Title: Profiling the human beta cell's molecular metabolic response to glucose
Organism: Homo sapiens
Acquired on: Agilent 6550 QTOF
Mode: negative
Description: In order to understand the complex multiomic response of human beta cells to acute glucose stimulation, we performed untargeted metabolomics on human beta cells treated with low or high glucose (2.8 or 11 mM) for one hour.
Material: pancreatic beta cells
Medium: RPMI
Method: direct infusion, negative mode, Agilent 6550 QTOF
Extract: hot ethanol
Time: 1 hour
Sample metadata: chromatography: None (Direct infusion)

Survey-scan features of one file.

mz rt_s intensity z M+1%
500.957 37 1.7e4 - -
862.793 37 1.6e4 - -
788.963 37 1.6e4 - -
882.756 37 1.5e4 - -
372.872 37 1.4e4 - -
134.895 38 3.0e5 - -
322.069 38 2.0e5 1 12
370.876 38 7.0e4 - -
454.852 38 6.8e4 - -
124.007 38 5.8e4 - -
244.912 38 5.5e4 - -
302.871 38 4.3e4 - -
428.836 38 4.2e4 - -
494.945 38 4.1e4 - -
76.957 38 3.7e4 - -
135.894 38 3.7e4 - -
596.788 38 3.5e4 - -
472.820 38 2.8e4 - -
454.185 38 2.6e4 - -
404.815 38 2.1e4 - -
512.812 38 1.9e4 - -
832.848 38 1.8e4 - -
430.832 38 1.7e4 - -
132.900 38 1.6e4 - -
982.989 38 1.6e4 - -
606.936 38 1.5e4 - -
122.970 38 6.8e5 - -
228.940 38 1.4e5 - -
202.924 38 1.4e5 - -
312.916 38 1.3e5 - -
354.904 38 6.3e4 - -
135.045 38 5.9e4 - -
123.969 38 3.8e4 - -
124.966 38 3.2e4 - -
195.051 38 2.3e4 - -
260.884 38 1.8e4 - -
255.233 39 6.4e5 1 20
186.952 39 4.3e5 - -
405.171 39 2.1e5 1 25
60.987 39 6.1e4 - -
144.963 39 2.6e4 - -
204.921 39 2.3e4 - -
572.167 39 1.7e4 - -
285.270 39 1.6e4 - -
161.045 39 1.5e4 - -
153.868 39 1.4e4 - -
195.981 40 2.1e4 - -
385.166 40 1.7e4 - -
196.000 40 1.4e4 - -
722.566 40 1.2e4 - -
839.557 40 1.1e4 - -
128.035 41 8.0e4 - -
742.571 41 2.3e4 - -
222.922 41 1.8e4 - -
477.186 41 1.7e4 - -
773.569 41 1.4e4 - -
582.149 41 1.4e4 - -
302.064 41 1.4e4 - -
264.909 41 1.3e4 - -
841.572 41 1.2e4 - -
718.536 41 1.0e4 - -
180.934 41 2.2e4 - -
540.161 41 1.7e4 - -
258.060 41 1.4e4 - -
210.016 41 1.4e4 - -
812.540 41 1.3e4 - -
890.582 41 1.2e4 - -
927.534 41 1.0e4 - -
541.157 41 9.8e3 - -
243.083 41 9.3e3 - -
414.256 42 3.8e4 - -
482.079 42 1.3e4 - -
827.609 42 1.2e4 - -
851.679 42 9.8e3 - -
357.038 43 1.0e4 - -
139.007 43 8.5e4 - -
376.120 43 2.1e4 - -
440.090 43 2.0e4 - -
305.076 43 1.4e4 - -
514.259 43 1.3e4 - -
667.453 43 1.0e4 - -
383.048 43 9.7e3 - -
414.078 43 8.6e3 - -
398.102 44 1.0e5 1 14
345.087 44 4.7e4 - -
540.051 44 1.9e4 - -
325.081 44 1.6e4 - -
606.072 44 1.4e4 - -
344.091 44 1.3e4 - -
653.438 44 9.1e3 - -
662.099 44 8.2e3 - -
158.975 45 1.1e5 - -
112.985 45 2.1e4 - -
115.920 46 2.7e5 - -
99.925 46 2.6e5 - -
534.226 46 2.4e4 1 38
117.928 46 2.3e4 - -
488.236 46 1.6e4 - -
132.923 46 6.1e4 - -
97.931 46 1.6e4 - -
113.926 46 1.6e4 - -
159.976 47 1.6e4 - -
513.273 48 2.8e4 - -
